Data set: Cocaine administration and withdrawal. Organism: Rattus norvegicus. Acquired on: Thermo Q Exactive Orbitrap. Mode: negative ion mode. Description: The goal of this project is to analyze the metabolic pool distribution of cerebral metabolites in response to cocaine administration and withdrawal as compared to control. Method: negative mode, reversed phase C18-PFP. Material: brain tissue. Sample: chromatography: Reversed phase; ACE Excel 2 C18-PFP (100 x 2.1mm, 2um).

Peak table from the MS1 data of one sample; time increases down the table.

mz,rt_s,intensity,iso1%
945.0,335,1.5e4,-
596.1,335,1.4e4,-
828.3,335,1.2e4,-
953.2,335,1.1e4,-
378.3,335,1.0e4,-
505.0,335,1.0e4,-
698.8,335,9.6e3,-
165.1,335,8.2e3,-
387.1,335,6.1e3,-
664.1,336,3.7e4,-
115.0,336,2.9e4,-
914.7,336,2.6e4,-
904.2,336,2.3e4,-
773.7,336,1.9e4,-
956.1,336,1.8e4,-
231.4,336,1.7e4,-
685.7,336,1.5e4,-
199.2,336,1.5e4,-
927.5,336,1.3e4,-
674.5,336,1.3e4,-
368.2,336,1.2e4,-
807.1,336,1.2e4,-
976.5,336,1.1e4,-
225.3,336,1.1e4,-
361.3,336,9.8e3,-
840.5,336,9.3e3,-
705.6,336,8.9e3,-
340.5,336,8.4e3,-
470.2,336,6.9e3,-
381.1,336,3.8e4,-
578.3,336,3.8e4,-
395.4,336,3.3e4,35
729.1,336,3.0e4,73
481.5,336,2.6e4,-
822.7,336,2.6e4,-
628.8,336,2.4e4,50
367.1,336,2.4e4,-
893.0,336,1.9e4,-
606.9,336,1.8e4,-
385.3,336,1.4e4,-
323.3,336,1.3e4,-
373.3,336,1.3e4,-
356.5,336,1.3e4,-
383.2,336,1.3e4,-
801.8,336,1.2e4,-
464.4,336,1.1e4,-
505.4,336,1.0e4,-
493.5,336,1.0e4,-
623.8,336,9.2e3,-
523.7,336,9.2e3,-
652.9,336,9.1e3,-
981.2,336,8.1e3,-
369.4,336,7.4e3,-
584.4,336,5.7e3,-
687.1,337,3.6e4,65
792.7,337,2.1e4,-
604.8,337,1.9e4,-
911.3,337,1.8e4,-
452.3,337,1.7e4,-
249.3,337,1.7e4,-
589.6,337,1.4e4,-
880.2,337,1.2e4,-
795.0,337,1.2e4,-
983.9,337,1.1e4,-
985.9,337,1.0e4,-
803.2,337,8.7e3,-
151.1,337,7.1e3,-
229.0,337,6.4e3,-
824.3,337,3.5e4,-
885.3,337,3.2e4,-
940.0,337,2.9e4,-
826.7,337,2.5e4,-
475.4,337,2.1e4,-
263.2,337,1.8e4,-
706.5,337,1.8e4,-
928.7,337,1.7e4,-
837.5,337,1.5e4,-
863.8,337,1.5e4,-
394.1,337,1.5e4,-
324.4,337,1.5e4,-
339.3,337,1.5e4,-
829.5,337,1.4e4,-
855.6,337,1.4e4,-
159.1,337,1.4e4,-
213.2,337,1.3e4,-
905.2,337,1.3e4,-
555.0,337,1.2e4,-
947.9,337,1.1e4,-
781.6,337,1.1e4,-
774.6,337,1.1e4,-
697.7,337,1.1e4,-
799.6,337,9.4e3,-
733.2,337,7.4e3,-
390.9,337,5.7e3,-
892.1,337,3.0e4,-
978.5,337,1.7e4,-
818.5,337,1.5e4,-
989.0,337,7.6e3,-
997.0,337,7.0e3,-
680.7,337,6.6e3,-
909.9,338,2.2e4,56
729.9,338,2.2e4,-
967.4,338,9.5e3,-
703.9,338,8.2e3,-
313.3,338,6.3e3,-
891.2,338,2.9e4,-
903.3,338,2.8e4,-
870.3,338,1.7e4,-
731.5,338,1.6e4,-
798.5,338,1.5e4,-
882.2,338,1.3e4,-
843.2,338,1.2e4,71
671.7,338,1.1e4,-
953.7,338,5.8e3,-
850.4,339,3.5e4,-
275.3,339,1.9e4,30
455.3,339,1.7e4,-
956.3,339,1.6e4,-
355.4,339,1.6e4,-
923.2,339,1.6e4,-
670.8,339,1.1e4,-
844.8,339,9.4e3,-
762.6,339,8.6e3,-
866.0,339,6.7e3,-
583.5,339,6.6e3,-
219.2,339,3.0e4,-
257.3,339,2.0e4,20
913.1,339,2.0e4,-
354.9,339,1.8e4,-
710.5,339,1.4e4,-
906.2,339,1.3e4,-
641.2,339,9.7e3,-
816.5,339,9.1e3,61
827.5,339,8.6e3,-
992.0,339,7.8e3,-
947.3,339,7.2e3,-
742.7,339,6.8e3,-
280.4,339,6.0e3,-
295.4,339,2.7e4,-
897.4,339,2.2e4,-
979.0,339,1.9e4,-
955.8,339,1.4e4,-
407.4,339,1.1e4,-
921.0,339,9.9e3,-
981.9,339,9.8e3,-
929.4,339,9.1e3,-
348.3,339,7.4e3,-
805.6,339,7.3e3,-
539.3,339,6.3e3,-
661.7,340,1.8e4,-
796.9,340,1.4e4,-
892.8,340,1.3e4,-
938.2,340,1.0e4,-
553.3,340,9.3e3,-
675.9,340,9.0e3,-
538.5,340,6.1e3,-
416.1,340,6.1e3,-
618.4,340,2.4e4,-
845.5,340,2.1e4,-
838.6,340,1.2e4,-
842.1,340,1.1e4,-
993.8,340,9.1e3,-
924.7,340,9.0e3,-
785.6,340,7.8e3,-
167.1,340,6.8e3,-
982.5,340,6.7e3,-
828.6,340,5.8e3,-
894.6,341,2.7e4,-
618.8,341,2.0e4,-
957.8,341,1.8e4,-
143.1,341,1.3e4,-
707.5,341,9.6e3,-
531.6,341,8.5e3,-
677.7,341,8.4e3,-
493.0,341,6.2e3,-
795.9,341,2.6e4,-
593.9,341,2.4e4,-
580.2,341,2.2e4,-
619.6,341,1.6e4,-
851.4,341,1.5e4,-
881.4,341,1.3e4,-
952.3,341,1.2e4,-
757.6,341,1.1e4,-
638.6,341,8.2e3,-
524.5,341,7.1e3,-
399.3,341,6.5e3,-
989.4,341,6.2e3,-
519.5,342,1.9e4,-
282.5,342,1.8e4,-
930.7,342,1.8e4,-
940.2,342,1.5e4,-
581.3,342,1.4e4,-
939.2,342,1.3e4,-
251.3,342,1.0e4,-
927.6,342,1.0e4,-
704.7,342,9.3e3,-
954.5,342,9.2e3,-
853.4,342,9.1e3,-
992.7,342,8.3e3,-
337.5,342,7.2e3,-
